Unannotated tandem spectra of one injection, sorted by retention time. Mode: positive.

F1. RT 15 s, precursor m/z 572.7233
#1 112.896 -- 145
#2 158.921 -- 310
#3 174.896 -- 376
#4 180.903 -- 722
#5 196.876 -- 999
#6 198.873 -- 175
#7 212.850 -- 546
#8 278.881 -- 413
#9 282.850 -- 182
#10 294.855 -- 146
#11 298.828 -- 155
#12 320.811 -- 165
#13 354.791 -- 139
#14 418.779 -- 159

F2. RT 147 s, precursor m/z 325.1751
#1 82.064 -- 69
#2 86.095 -- 58
#3 129.102 -- 41
#4 130.067 -- 39
#5 131.003 -- 40
#6 150.077 -- 37
#7 177.053 -- 36
#8 188.069 -- 38
#9 189.104 -- 150
#10 207.112 -- 999
#11 208.117 -- 164
#12 225.124 -- 126
#13 325.175 -- 635

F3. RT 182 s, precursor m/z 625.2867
#1 393.971 -- 31
#2 415.973 -- 21
#3 455.989 -- 29
#4 475.994 -- 28
#5 477.990 -- 43
#6 540.006 -- 125
#7 541.010 -- 28
#8 558.014 -- 42
#9 622.029 -- 999
#10 623.032 -- 250

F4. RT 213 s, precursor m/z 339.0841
#1 106.064 -- 42
#2 124.074 -- 99
#3 136.075 -- 422
#4 137.077 -- 35
#5 138.089 -- 22
#6 148.075 -- 42
#7 152.070 -- 22
#8 164.070 -- 999
#9 165.074 -- 102
#10 166.086 -- 39
#11 182.080 -- 169
#12 194.080 -- 34
#13 277.096 -- 22
#14 339.082 -- 29

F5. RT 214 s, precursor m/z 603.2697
#1 227.059 -- 201
#2 245.070 -- 361
#3 246.073 -- 36
#4 263.080 -- 537
#5 264.084 -- 61
#6 281.092 -- 38
#7 415.164 -- 999
#8 416.168 -- 198
#9 417.168 -- 42
#10 433.175 -- 45

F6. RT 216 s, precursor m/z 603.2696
#1 124.072 -- 57
#2 205.037 -- 43
#3 209.050 -- 46
#4 227.059 -- 194
#5 245.070 -- 313
#6 263.080 -- 646
#7 265.075 -- 50
#8 281.084 -- 46
#9 295.155 -- 46
#10 345.101 -- 39
#11 415.164 -- 999
#12 416.167 -- 173
#13 417.175 -- 95
#14 433.177 -- 48

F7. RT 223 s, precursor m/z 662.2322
#1 249.091 -- 27
#2 253.086 -- 26
#3 267.102 -- 207
#4 268.105 -- 38
#5 285.113 -- 25
#6 295.097 -- 999
#7 296.100 -- 188
#8 297.103 -- 25
#9 313.107 -- 111
#10 314.110 -- 22

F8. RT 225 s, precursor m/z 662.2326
#1 249.091 -- 26
#2 253.086 -- 32
#3 267.102 -- 213
#4 268.106 -- 40
#5 277.085 -- 22
#6 285.113 -- 27
#7 295.097 -- 999
#8 296.100 -- 203
#9 297.103 -- 25
#10 313.107 -- 116
#11 314.111 -- 20

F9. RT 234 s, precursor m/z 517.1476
#1 133.062 -- 118
#2 213.090 -- 999
#3 214.096 -- 131
#4 241.086 -- 290
#5 242.091 -- 56
#6 259.096 -- 68
#7 310.090 -- 52
#8 315.124 -- 52
#9 325.118 -- 53
#10 333.068 -- 70
#11 357.143 -- 68
#12 473.151 -- 142
#13 515.338 -- 64
#14 517.148 -- 811

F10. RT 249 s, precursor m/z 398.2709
#1 101.061 -- 134
#2 108.079 -- 49
#3 133.093 -- 52
#4 136.075 -- 44
#5 146.097 -- 52
#6 159.114 -- 44
#7 171.117 -- 53
#8 173.132 -- 100
#9 191.145 -- 46
#10 280.206 -- 46
#11 307.082 -- 56
#12 336.260 -- 46
#13 396.254 -- 65
#14 398.270 -- 999

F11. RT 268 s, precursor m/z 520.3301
#1 111.081 -- 30
#2 171.109 -- 27
#3 193.085 -- 23
#4 234.113 -- 24
#5 244.123 -- 27
#6 257.129 -- 23
#7 287.142 -- 22
#8 402.265 -- 46
#9 420.275 -- 67
#10 503.306 -- 24
#11 517.278 -- 45
#12 518.285 -- 33
#13 518.328 -- 36
#14 520.330 -- 999

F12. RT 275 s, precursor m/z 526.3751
#1 130.087 -- 29
#2 133.100 -- 38
#3 147.122 -- 39
#4 291.195 -- 30
#5 323.154 -- 31
#6 331.083 -- 484
#7 332.083 -- 74
#8 405.222 -- 31
#9 480.338 -- 59
#10 481.332 -- 40
#11 523.328 -- 34
#12 524.289 -- 31
#13 524.350 -- 84
#14 526.377 -- 999

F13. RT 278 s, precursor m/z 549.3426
#1 123.044 -- 30
#2 285.162 -- 28
#3 299.176 -- 451
#4 300.183 -- 999
#5 301.188 -- 234
#6 302.191 -- 27
#7 424.258 -- 78
#8 425.268 -- 225
#9 426.277 -- 63
#10 547.288 -- 32
#11 547.352 -- 25
#12 549.347 -- 335

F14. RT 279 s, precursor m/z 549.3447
#1 84.081 -- 34
#2 165.128 -- 32
#3 261.104 -- 33
#4 295.091 -- 31
#5 299.179 -- 383
#6 300.184 -- 999
#7 301.187 -- 179
#8 309.169 -- 31
#9 424.258 -- 91
#10 425.268 -- 287
#11 426.274 -- 67
#12 459.184 -- 39
#13 547.330 -- 109
#14 549.345 -- 384

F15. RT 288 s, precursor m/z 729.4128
#1 269.107 -- 113
#2 287.118 -- 162
#3 288.122 -- 21
#4 305.128 -- 494
#5 306.132 -- 56
#6 323.139 -- 46
#7 499.260 -- 999
#8 500.263 -- 287
#9 501.263 -- 49
#10 517.271 -- 48

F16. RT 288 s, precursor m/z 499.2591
#1 231.092 -- 27
#2 251.095 -- 55
#3 269.106 -- 404
#4 270.111 -- 48
#5 287.117 -- 695
#6 288.120 -- 96
#7 289.121 -- 22
#8 305.128 -- 999
#9 306.132 -- 142
#10 307.136 -- 22
#11 323.140 -- 89
#12 386.269 -- 50
#13 404.282 -- 30
#14 499.260 -- 151

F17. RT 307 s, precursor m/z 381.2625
#1 105.070 -- 41
#2 117.069 -- 38
#3 133.103 -- 50
#4 145.102 -- 42
#5 163.075 -- 39
#6 181.083 -- 45
#7 189.118 -- 39
#8 193.081 -- 39
#9 209.074 -- 45
#10 319.269 -- 55
#11 344.232 -- 39
#12 379.215 -- 41
#13 379.244 -- 120
#14 381.264 -- 999

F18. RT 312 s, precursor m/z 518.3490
#1 123.043 -- 58
#2 130.073 -- 45
#3 137.056 -- 42
#4 174.098 -- 48
#5 231.146 -- 36
#6 267.092 -- 37
#7 386.267 -- 60
#8 499.300 -- 36
#9 500.340 -- 379
#10 501.343 -- 131
#11 515.332 -- 65
#12 516.334 -- 89
#13 516.400 -- 36
#14 518.351 -- 999

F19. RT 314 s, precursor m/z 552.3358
#1 123.041 -- 62
#2 139.075 -- 64
#3 163.106 -- 60
#4 237.111 -- 60
#5 255.178 -- 121
#6 293.139 -- 56
#7 307.178 -- 60
#8 534.321 -- 322
#9 535.331 -- 126
#10 536.328 -- 59
#11 549.304 -- 69
#12 549.359 -- 62
#13 550.278 -- 68
#14 552.335 -- 999

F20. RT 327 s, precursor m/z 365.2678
#1 97.064 -- 36
#2 121.063 -- 46
#3 121.101 -- 63
#4 123.044 -- 39
#5 123.117 -- 46
#6 147.119 -- 46
#7 277.112 -- 35
#8 349.170 -- 42
#9 363.176 -- 42
#10 363.216 -- 94
#11 365.268 -- 999

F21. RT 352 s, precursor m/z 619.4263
#1 287.949 -- 66
#2 289.944 -- 86
#3 331.955 -- 127
#4 351.963 -- 82
#5 393.973 -- 198
#6 413.979 -- 136
#7 415.976 -- 155
#8 453.341 -- 59
#9 455.995 -- 168
#10 475.996 -- 197
#11 477.992 -- 305
#12 540.009 -- 999
#13 541.013 -- 110
#14 558.021 -- 305

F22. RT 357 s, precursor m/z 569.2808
#1 163.112 -- 44
#2 173.137 -- 41
#3 179.104 -- 53
#4 197.079 -- 42
#5 211.065 -- 49
#6 221.120 -- 42
#7 223.101 -- 55
#8 237.114 -- 57
#9 256.129 -- 60
#10 323.149 -- 61
#11 523.245 -- 47
#12 567.264 -- 83
#13 567.361 -- 43
#14 569.279 -- 999

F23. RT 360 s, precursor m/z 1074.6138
#1 342.184 -- 71
#2 461.264 -- 67
#3 489.253 -- 160
#4 560.326 -- 109
#5 588.323 -- 228
#6 701.414 -- 140
#7 848.445 -- 106
#8 933.524 -- 76
#9 961.527 -- 182
#10 962.536 -- 197
#11 963.536 -- 73
#12 1010.612 -- 106
#13 1046.620 -- 71
#14 1074.615 -- 999

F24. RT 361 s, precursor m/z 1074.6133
#1 342.184 -- 60
#2 489.252 -- 150
#3 588.323 -- 262
#4 589.323 -- 67
#5 701.407 -- 156
#6 702.408 -- 63
#7 848.448 -- 84
#8 897.530 -- 61
#9 933.531 -- 65
#10 961.528 -- 342
#11 962.533 -- 168
#12 1010.623 -- 60
#13 1011.618 -- 62
#14 1074.615 -- 999

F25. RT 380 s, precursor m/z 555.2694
#1 109.067 -- 371
#2 123.043 -- 999
#3 175.148 -- 348
#4 185.131 -- 411
#5 195.100 -- 458
#6 209.080 -- 340
#7 237.111 -- 435
#8 351.179 -- 348
#9 397.205 -- 367
#10 496.294 -- 506
#11 507.200 -- 498
#12 553.259 -- 348
#13 553.302 -- 703
#14 553.363 -- 494

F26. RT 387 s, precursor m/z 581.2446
#1 133.088 -- 21
#2 323.148 -- 21
#3 397.208 -- 23
#4 508.214 -- 154
#5 509.217 -- 51
#6 510.224 -- 25
#7 521.225 -- 24
#8 522.235 -- 24
#9 553.254 -- 79
#10 554.245 -- 22
#11 563.224 -- 54
#12 564.242 -- 39
#13 579.320 -- 25
#14 581.244 -- 999

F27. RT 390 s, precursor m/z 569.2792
#1 121.062 -- 52
#2 123.039 -- 44
#3 135.115 -- 47
#4 175.117 -- 37
#5 181.086 -- 59
#6 197.077 -- 39
#7 221.113 -- 46
#8 295.156 -- 45
#9 311.153 -- 49
#10 381.190 -- 39
#11 397.204 -- 61
#12 567.266 -- 134
#13 567.350 -- 69
#14 569.280 -- 999

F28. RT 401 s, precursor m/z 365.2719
#1 69.072 -- 54
#2 347.149 -- 44
#3 347.260 -- 158
#4 348.266 -- 80
#5 365.272 -- 999

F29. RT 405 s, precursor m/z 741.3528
#1 123.039 -- 27
#2 164.083 -- 27
#3 197.080 -- 24
#4 212.106 -- 24
#5 238.117 -- 25
#6 307.155 -- 26
#7 351.176 -- 24
#8 367.175 -- 23
#9 421.239 -- 91
#10 622.401 -- 24
#11 739.543 -- 28
#12 741.353 -- 999

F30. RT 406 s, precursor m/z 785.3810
#1 165.129 -- 26
#2 177.113 -- 33
#3 179.103 -- 23
#4 291.234 -- 19
#5 421.229 -- 29
#6 785.379 -- 999

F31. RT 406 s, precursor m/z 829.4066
#1 137.056 -- 24
#2 249.149 -- 24
#3 371.161 -- 28
#4 421.243 -- 24
#5 457.204 -- 30
#6 501.359 -- 24
#7 727.482 -- 24
#8 827.474 -- 26
#9 829.407 -- 999

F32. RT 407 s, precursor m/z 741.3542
#1 123.042 -- 13
#2 133.085 -- 26
#3 163.111 -- 11
#4 209.080 -- 10
#5 291.229 -- 21
#6 353.191 -- 10
#7 411.221 -- 14
#8 422.237 -- 11
#9 621.396 -- 15
#10 655.244 -- 12
#11 661.458 -- 15
#12 738.424 -- 12
#13 738.517 -- 10
#14 741.354 -- 999

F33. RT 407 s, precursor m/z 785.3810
#1 89.060 -- 14
#2 123.085 -- 14
#3 165.090 -- 9
#4 177.113 -- 21
#5 181.084 -- 13
#6 195.100 -- 13
#7 291.229 -- 12
#8 311.153 -- 11
#9 411.216 -- 11
#10 531.180 -- 10
#11 684.424 -- 9
#12 782.430 -- 11
#13 783.565 -- 9
#14 785.379 -- 999

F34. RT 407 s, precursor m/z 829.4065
#1 89.058 -- 12
#2 123.042 -- 16
#3 133.085 -- 12
#4 197.078 -- 18
#5 326.133 -- 14
#6 339.195 -- 20
#7 372.176 -- 12
#8 421.232 -- 12
#9 728.468 -- 16
#10 829.405 -- 999

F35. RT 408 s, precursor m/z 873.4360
#1 123.039 -- 18
#2 133.089 -- 19
#3 255.121 -- 22
#4 291.237 -- 14
#5 574.231 -- 14
#6 772.509 -- 21
#7 773.503 -- 24
#8 869.568 -- 17
#9 873.432 -- 999

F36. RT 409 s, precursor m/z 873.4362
#1 89.059 -- 12
#2 159.117 -- 16
#3 177.107 -- 15
#4 247.214 -- 15
#5 385.186 -- 12
#6 509.237 -- 15
#7 772.481 -- 15
#8 773.510 -- 14
#9 873.434 -- 999

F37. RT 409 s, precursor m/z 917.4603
#1 247.207 -- 19
#2 501.280 -- 18
#3 785.386 -- 37
#4 816.520 -- 19
#5 817.526 -- 55
#6 917.459 -- 999

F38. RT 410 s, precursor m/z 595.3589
#1 102.066 -- 109
#2 121.064 -- 105
#3 133.087 -- 85
#4 177.112 -- 98
#5 219.099 -- 75
#6 451.233 -- 130
#7 551.328 -- 109
#8 552.343 -- 74
#9 565.999 -- 118
#10 566.332 -- 96
#11 592.381 -- 77
#12 593.363 -- 115
#13 593.677 -- 94
#14 595.353 -- 999

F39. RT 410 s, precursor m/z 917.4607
#1 131.070 -- 24
#2 133.088 -- 25
#3 177.114 -- 19
#4 291.231 -- 23
#5 785.381 -- 14
#6 816.516 -- 27
#7 817.519 -- 16
#8 913.535 -- 10
#9 917.460 -- 999

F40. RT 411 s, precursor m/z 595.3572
#1 89.059 -- 88
#2 121.064 -- 106
#3 131.072 -- 47
#4 133.086 -- 105
#5 144.078 -- 40
#6 177.115 -- 47
#7 247.205 -- 46
#8 407.209 -- 81
#9 451.240 -- 72
#10 551.340 -- 66
#11 566.336 -- 87
#12 593.350 -- 108
#13 593.683 -- 93
#14 595.354 -- 999

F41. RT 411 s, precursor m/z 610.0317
#1 89.061 -- 57
#2 121.066 -- 54
#3 133.086 -- 85
#4 144.078 -- 37
#5 247.209 -- 45
#6 407.205 -- 42
#7 451.238 -- 73
#8 573.350 -- 117
#9 573.850 -- 45
#10 580.680 -- 99
#11 581.011 -- 132
#12 581.344 -- 95
#13 608.013 -- 50
#14 610.029 -- 999

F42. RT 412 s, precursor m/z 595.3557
#1 89.061 -- 46
#2 121.065 -- 66
#3 133.086 -- 127
#4 177.113 -- 69
#5 247.214 -- 45
#6 407.208 -- 39
#7 451.235 -- 45
#8 495.268 -- 47
#9 551.335 -- 76
#10 565.998 -- 43
#11 566.340 -- 55
#12 566.669 -- 54
#13 593.349 -- 75
#14 595.353 -- 999

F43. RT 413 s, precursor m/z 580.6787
#1 89.059 -- 91
#2 102.067 -- 44
#3 133.085 -- 109
#4 177.115 -- 56
#5 247.207 -- 76
#6 451.236 -- 92
#7 529.318 -- 80
#8 529.823 -- 69
#9 551.325 -- 67
#10 551.662 -- 54
#11 551.992 -- 56
#12 578.670 -- 99
#13 579.007 -- 75
#14 580.678 -- 999

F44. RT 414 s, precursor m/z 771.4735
#1 89.060 -- 20
#2 133.086 -- 51
#3 144.078 -- 15
#4 166.092 -- 14
#5 177.113 -- 24
#6 247.207 -- 21
#7 291.237 -- 25
#8 451.241 -- 12
#9 727.450 -- 36
#10 727.945 -- 35
#11 728.452 -- 12
#12 768.980 -- 14
#13 769.461 -- 14
#14 771.470 -- 999

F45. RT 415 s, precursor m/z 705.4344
#1 89.061 -- 24
#2 121.065 -- 16
#3 133.087 -- 40
#4 165.092 -- 12
#5 166.091 -- 13
#6 177.114 -- 22
#7 247.210 -- 18
#8 291.237 -- 21
#9 407.211 -- 9
#10 661.403 -- 16
#11 661.905 -- 11
#12 662.398 -- 9
#13 702.421 -- 10
#14 705.432 -- 999

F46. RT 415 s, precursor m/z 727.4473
#1 89.060 -- 20
#2 121.063 -- 12
#3 133.086 -- 40
#4 144.078 -- 12
#5 165.091 -- 10
#6 177.113 -- 17
#7 247.209 -- 21
#8 291.237 -- 17
#9 683.417 -- 12
#10 683.922 -- 16
#11 684.407 -- 11
#12 724.435 -- 10
#13 724.941 -- 11
#14 727.445 -- 999

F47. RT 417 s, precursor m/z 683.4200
#1 89.061 -- 22
#2 121.066 -- 11
#3 133.085 -- 32
#4 166.093 -- 9
#5 177.113 -- 11
#6 247.209 -- 26
#7 291.236 -- 12
#8 407.211 -- 12
#9 451.239 -- 14
#10 617.374 -- 9
#11 639.398 -- 10
#12 680.405 -- 9
#13 681.400 -- 16
#14 683.418 -- 999

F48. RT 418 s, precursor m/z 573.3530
#1 89.061 -- 21
#2 121.066 -- 27
#3 133.088 -- 35
#4 147.081 -- 14
#5 166.090 -- 9
#6 177.115 -- 13
#7 247.208 -- 23
#8 291.237 -- 15
#9 407.209 -- 14
#10 451.234 -- 10
#11 530.794 -- 9
#12 570.344 -- 27
#13 570.841 -- 22
#14 573.350 -- 999

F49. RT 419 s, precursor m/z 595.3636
#1 89.059 -- 17
#2 93.072 -- 10
#3 102.068 -- 15
#4 121.065 -- 12
#5 133.085 -- 29
#6 144.078 -- 11
#7 165.092 -- 14
#8 166.092 -- 10
#9 177.114 -- 24
#10 247.209 -- 22
#11 291.235 -- 14
#12 451.228 -- 9
#13 592.853 -- 10
#14 595.362 -- 999

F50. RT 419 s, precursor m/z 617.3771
#1 121.065 -- 19
#2 133.088 -- 17
#3 319.225 -- 19
#4 331.958 -- 20
#5 351.964 -- 21
#6 393.973 -- 31
#7 413.982 -- 29
#8 415.979 -- 35
#9 476.000 -- 35
#10 477.996 -- 58
#11 540.013 -- 179
#12 558.022 -- 45
#13 614.370 -- 26
#14 617.375 -- 999

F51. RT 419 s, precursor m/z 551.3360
#1 89.060 -- 36
#2 121.063 -- 39
#3 123.080 -- 15
#4 133.087 -- 38
#5 165.093 -- 21
#6 177.112 -- 20
#7 451.237 -- 24
#8 465.222 -- 14
#9 521.254 -- 18
#10 523.267 -- 25
#11 525.281 -- 15
#12 548.323 -- 26
#13 549.325 -- 26
#14 551.337 -- 999

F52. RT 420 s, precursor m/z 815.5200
#1 815.520 -- 999
#2 815.996 -- 30

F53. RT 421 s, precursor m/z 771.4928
#1 133.085 -- 6
#2 771.493 -- 999

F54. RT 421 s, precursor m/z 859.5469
#1 247.205 -- 5
#2 607.262 -- 6
#3 859.548 -- 999

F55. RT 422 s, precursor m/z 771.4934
#1 771.339 -- 9
#2 771.494 -- 999
#3 771.972 -- 34

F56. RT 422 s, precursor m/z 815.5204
#1 814.493 -- 6
#2 815.310 -- 5
#3 815.521 -- 999
#4 815.995 -- 17

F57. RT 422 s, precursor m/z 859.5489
#1 139.076 -- 9
#2 159.118 -- 9
#3 727.472 -- 9
#4 728.483 -- 7
#5 771.506 -- 9
#6 859.548 -- 999

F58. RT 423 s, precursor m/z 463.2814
#1 137.096 -- 76
#2 141.053 -- 98
#3 149.093 -- 102
#4 185.111 -- 83
#5 189.036 -- 105
#6 204.058 -- 80
#7 237.110 -- 78
#8 277.148 -- 81
#9 287.145 -- 74
#10 330.221 -- 78
#11 345.239 -- 113
#12 460.275 -- 158
#13 461.354 -- 92
#14 463.284 -- 999

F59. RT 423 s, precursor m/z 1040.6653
#1 342.188 -- 125
#2 489.255 -- 118
#3 574.347 -- 85
#4 602.339 -- 292
#5 603.345 -- 87
#6 715.430 -- 350
#7 716.428 -- 171
#8 828.509 -- 312
#9 829.514 -- 172
#10 927.581 -- 84
#11 941.594 -- 412
#12 942.596 -- 236
#13 943.597 -- 68
#14 1040.665 -- 999

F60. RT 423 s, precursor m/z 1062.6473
#1 1062.455 -- 13
#2 1062.648 -- 999

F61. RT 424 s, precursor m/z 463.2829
#1 121.066 -- 431
#2 123.041 -- 557
#3 125.060 -- 316
#4 139.008 -- 308
#5 147.004 -- 308
#6 149.098 -- 999
#7 157.020 -- 371
#8 189.047 -- 379
#9 223.102 -- 312
#10 335.250 -- 304
#11 461.307 -- 426

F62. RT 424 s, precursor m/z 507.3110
#1 89.063 -- 471
#2 123.083 -- 511
#3 193.083 -- 706
#4 197.078 -- 465
#5 331.221 -- 637
#6 505.308 -- 999

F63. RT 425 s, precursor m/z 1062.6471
#1 539.805 -- 8
#2 1062.649 -- 999

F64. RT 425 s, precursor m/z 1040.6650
#1 342.186 -- 162
#2 489.256 -- 222
#3 602.341 -- 371
#4 603.346 -- 118
#5 687.433 -- 92
#6 715.425 -- 360
#7 716.430 -- 185
#8 828.509 -- 406
#9 829.513 -- 202
#10 927.577 -- 138
#11 941.597 -- 458
#12 942.595 -- 299
#13 943.605 -- 91
#14 1040.666 -- 999

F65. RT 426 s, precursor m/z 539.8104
#1 123.041 -- 112
#2 195.102 -- 74
#3 295.133 -- 60
#4 363.191 -- 76
#5 381.737 -- 57
#6 419.737 -- 69
#7 466.283 -- 62
#8 469.267 -- 72
#9 476.278 -- 56
#10 525.809 -- 67
#11 537.258 -- 135
#12 537.366 -- 66
#13 538.266 -- 56
#14 539.807 -- 999

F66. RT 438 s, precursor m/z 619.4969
#1 321.243 -- 999
#2 322.248 -- 222
#3 331.959 -- 88
#4 351.964 -- 55
#5 393.975 -- 109
#6 413.981 -- 91
#7 415.977 -- 150
#8 455.991 -- 152
#9 457.988 -- 68
#10 475.999 -- 187
#11 477.994 -- 330
#12 540.011 -- 825
#13 541.017 -- 75
#14 558.021 -- 214

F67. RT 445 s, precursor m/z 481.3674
#1 119.085 -- 50
#2 121.100 -- 49
#3 123.041 -- 75
#4 181.082 -- 77
#5 193.092 -- 47
#6 237.111 -- 99
#7 293.140 -- 72
#8 295.154 -- 73
#9 479.306 -- 65
#10 479.352 -- 112
#11 481.368 -- 999

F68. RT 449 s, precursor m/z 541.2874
#1 123.116 -- 79
#2 179.069 -- 60
#3 181.089 -- 60
#4 283.262 -- 102
#5 284.272 -- 50
#6 295.162 -- 67
#7 340.324 -- 498
#8 341.328 -- 74
#9 453.236 -- 65
#10 465.232 -- 53
#11 497.281 -- 61
#12 538.259 -- 468
#13 539.264 -- 168
#14 541.286 -- 999

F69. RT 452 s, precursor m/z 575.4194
#1 119.086 -- 25
#2 123.044 -- 41
#3 123.081 -- 38
#4 179.068 -- 38
#5 181.085 -- 29
#6 223.101 -- 27
#7 237.115 -- 28
#8 239.125 -- 27
#9 311.146 -- 30
#10 535.274 -- 170
#11 573.412 -- 38
#12 575.418 -- 999

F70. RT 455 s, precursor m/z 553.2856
#1 123.043 -- 50
#2 237.111 -- 41
#3 462.251 -- 39
#4 463.261 -- 54
#5 465.244 -- 44
#6 493.279 -- 44
#7 522.256 -- 37
#8 523.273 -- 43
#9 524.281 -- 63
#10 525.296 -- 57
#11 551.270 -- 421
#12 551.349 -- 42
#13 551.382 -- 44
#14 553.286 -- 999

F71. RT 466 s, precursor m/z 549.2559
#1 375.176 -- 60
#2 421.242 -- 79
#3 422.251 -- 31
#4 433.206 -- 57
#5 449.249 -- 44
#6 461.201 -- 56
#7 478.244 -- 132
#8 479.247 -- 30
#9 493.267 -- 93
#10 494.269 -- 49
#11 521.259 -- 378
#12 522.263 -- 160
#13 523.274 -- 145
#14 549.256 -- 999

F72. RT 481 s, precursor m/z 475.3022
#1 147.118 -- 32
#2 251.049 -- 999
#3 252.053 -- 126
#4 307.112 -- 958
#5 308.116 -- 176
#6 325.124 -- 22
#7 363.176 -- 722
#8 364.179 -- 187
#9 365.182 -- 21
#10 419.240 -- 51

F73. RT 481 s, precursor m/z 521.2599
#1 433.208 -- 10
#2 434.205 -- 6
#3 434.244 -- 9
#4 447.220 -- 6
#5 448.229 -- 7
#6 449.272 -- 20
#7 450.277 -- 10
#8 462.246 -- 39
#9 463.250 -- 13
#10 493.268 -- 30
#11 494.275 -- 9
#12 506.235 -- 6
#13 519.267 -- 208
#14 521.260 -- 999

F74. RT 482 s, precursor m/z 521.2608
#1 433.210 -- 8
#2 433.246 -- 7
#3 434.252 -- 9
#4 448.223 -- 9
#5 449.273 -- 27
#6 450.277 -- 10
#7 461.243 -- 7
#8 462.247 -- 45
#9 463.251 -- 18
#10 492.220 -- 7
#11 493.265 -- 34
#12 506.242 -- 7
#13 519.267 -- 102
#14 521.260 -- 999

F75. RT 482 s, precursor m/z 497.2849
#1 137.057 -- 41
#2 179.069 -- 40
#3 179.104 -- 78
#4 195.101 -- 77
#5 209.078 -- 41
#6 235.130 -- 63
#7 237.108 -- 72
#8 251.125 -- 62
#9 295.157 -- 67
#10 441.220 -- 398
#11 442.220 -- 57
#12 495.281 -- 78
#13 495.339 -- 47
#14 497.284 -- 999

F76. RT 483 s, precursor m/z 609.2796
#1 181.084 -- 98
#2 237.112 -- 89
#3 255.120 -- 94
#4 295.159 -- 130
#5 531.242 -- 311
#6 533.257 -- 89
#7 550.267 -- 146
#8 551.272 -- 119
#9 552.276 -- 94
#10 559.240 -- 249
#11 560.252 -- 102
#12 591.262 -- 390
#13 592.263 -- 123
#14 609.277 -- 999

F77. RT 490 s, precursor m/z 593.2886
#1 99.042 -- 21
#2 123.042 -- 26
#3 151.111 -- 18
#4 181.085 -- 27
#5 197.080 -- 21
#6 460.230 -- 28
#7 505.234 -- 18
#8 533.258 -- 182
#9 534.264 -- 53
#10 591.014 -- 24
#11 591.269 -- 42
#12 591.366 -- 17
#13 591.477 -- 22
#14 593.282 -- 999

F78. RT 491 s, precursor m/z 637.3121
#1 147.118 -- 75
#2 239.050 -- 66
#3 337.026 -- 345
#4 338.030 -- 68
#5 393.090 -- 493
#6 394.095 -- 65
#7 469.125 -- 78
#8 525.184 -- 494
#9 526.180 -- 95
#10 552.279 -- 109
#11 581.249 -- 999
#12 582.252 -- 334
#13 583.255 -- 60
#14 637.310 -- 386

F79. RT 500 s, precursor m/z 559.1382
#1 123.040 -- 102
#2 179.108 -- 53
#3 181.084 -- 65
#4 182.092 -- 46
#5 193.090 -- 47
#6 197.081 -- 75
#7 237.109 -- 44
#8 251.130 -- 70
#9 295.152 -- 89
#10 301.215 -- 139
#11 311.146 -- 50
#12 557.257 -- 91
#13 557.387 -- 44
#14 559.137 -- 999

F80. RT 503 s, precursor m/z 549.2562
#1 169.087 -- 49
#2 197.078 -- 74
#3 251.124 -- 46
#4 476.222 -- 125
#5 478.252 -- 118
#6 489.245 -- 74
#7 503.250 -- 120
#8 505.273 -- 54
#9 521.255 -- 110
#10 523.278 -- 78
#11 546.400 -- 52
#12 547.352 -- 48
#13 547.432 -- 68
#14 549.255 -- 999

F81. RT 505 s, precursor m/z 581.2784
#1 123.043 -- 101
#2 137.061 -- 67
#3 195.105 -- 84
#4 209.080 -- 95
#5 237.115 -- 77
#6 279.159 -- 79
#7 309.134 -- 77
#8 327.232 -- 91
#9 549.259 -- 102
#10 550.260 -- 205
#11 553.290 -- 175
#12 579.237 -- 81
#13 579.314 -- 89
#14 581.282 -- 999

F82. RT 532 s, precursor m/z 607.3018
#1 123.043 -- 157
#2 179.067 -- 67
#3 181.085 -- 81
#4 195.104 -- 82
#5 197.084 -- 84
#6 237.110 -- 148
#7 265.108 -- 79
#8 323.148 -- 67
#9 359.030 -- 64
#10 547.280 -- 261
#11 548.279 -- 107
#12 605.294 -- 66
#13 605.453 -- 83
#14 607.297 -- 999

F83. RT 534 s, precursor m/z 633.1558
#1 139.074 -- 28
#2 181.084 -- 58
#3 193.084 -- 37
#4 195.102 -- 28
#5 197.080 -- 38
#6 209.080 -- 26
#7 251.124 -- 25
#8 255.122 -- 25
#9 286.013 -- 24
#10 311.153 -- 26
#11 327.141 -- 24
#12 329.163 -- 42
#13 631.335 -- 42
#14 633.157 -- 999

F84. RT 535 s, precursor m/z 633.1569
#1 123.043 -- 97
#2 181.087 -- 49
#3 195.099 -- 64
#4 197.081 -- 60
#5 223.066 -- 55
#6 223.095 -- 45
#7 237.111 -- 47
#8 271.119 -- 48
#9 295.155 -- 45
#10 301.067 -- 43
#11 329.160 -- 67
#12 357.074 -- 74
#13 631.344 -- 47
#14 633.158 -- 999

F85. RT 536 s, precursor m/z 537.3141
#1 82.944 -- 24
#2 163.071 -- 24
#3 179.069 -- 33
#4 181.081 -- 43
#5 184.891 -- 29
#6 237.111 -- 64
#7 282.285 -- 49
#8 295.152 -- 50
#9 311.145 -- 24
#10 367.177 -- 28
#11 437.257 -- 24
#12 477.259 -- 33
#13 535.272 -- 185
#14 537.314 -- 999

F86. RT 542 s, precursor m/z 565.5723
#1 123.043 -- 90
#2 184.887 -- 79
#3 193.082 -- 115
#4 237.110 -- 75
#5 281.299 -- 150
#6 282.283 -- 999
#7 283.285 -- 161
#8 299.309 -- 235
#9 309.331 -- 105
#10 310.314 -- 665
#11 311.314 -- 207
#12 327.341 -- 179
#13 328.345 -- 72
#14 565.574 -- 89

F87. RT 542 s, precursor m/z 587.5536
#1 123.044 -- 147
#2 139.071 -- 52
#3 181.085 -- 74
#4 195.100 -- 61
#5 197.079 -- 102
#6 209.079 -- 109
#7 221.116 -- 62
#8 235.130 -- 68
#9 255.120 -- 45
#10 267.119 -- 47
#11 283.118 -- 45
#12 295.158 -- 84
#13 585.417 -- 56
#14 587.556 -- 999

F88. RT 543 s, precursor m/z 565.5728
#1 123.042 -- 119
#2 209.080 -- 108
#3 237.110 -- 101
#4 281.297 -- 196
#5 282.283 -- 992
#6 283.281 -- 138
#7 299.311 -- 155
#8 307.150 -- 80
#9 309.329 -- 202
#10 310.314 -- 999
#11 311.317 -- 179
#12 323.147 -- 129
#13 327.341 -- 301
#14 565.576 -- 82

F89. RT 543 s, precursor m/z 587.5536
#1 123.041 -- 147
#2 137.059 -- 59
#3 184.888 -- 66
#4 195.100 -- 50
#5 197.080 -- 55
#6 235.102 -- 40
#7 237.108 -- 45
#8 255.122 -- 57
#9 271.121 -- 43
#10 295.150 -- 41
#11 311.151 -- 55
#12 323.148 -- 40
#13 585.300 -- 54
#14 587.554 -- 999

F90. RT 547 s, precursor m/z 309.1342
#1 83.088 -- 377
#2 88.077 -- 311
#3 95.087 -- 522
#4 102.091 -- 460
#5 111.115 -- 270
#6 121.102 -- 270
#7 144.135 -- 277
#8 177.092 -- 294
#9 179.068 -- 480
#10 193.081 -- 290
#11 237.109 -- 999
#12 249.114 -- 629
#13 251.126 -- 591
#14 307.158 -- 536

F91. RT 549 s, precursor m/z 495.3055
#1 123.043 -- 231
#2 193.121 -- 71
#3 195.101 -- 77
#4 209.079 -- 134
#5 237.112 -- 214
#6 267.125 -- 69
#7 277.142 -- 72
#8 277.180 -- 82
#9 295.160 -- 78
#10 307.159 -- 91
#11 311.147 -- 75
#12 351.186 -- 76
#13 493.240 -- 107
#14 495.306 -- 999

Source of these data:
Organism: Ceratotherium simum simum
Instrument: maXis
Preparation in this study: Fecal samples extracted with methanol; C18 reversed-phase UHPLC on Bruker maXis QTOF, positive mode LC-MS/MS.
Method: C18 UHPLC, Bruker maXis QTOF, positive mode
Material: feces
Extract: methanol
Data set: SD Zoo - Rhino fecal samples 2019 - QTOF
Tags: rhino, transition, fecal metabolome
Accession: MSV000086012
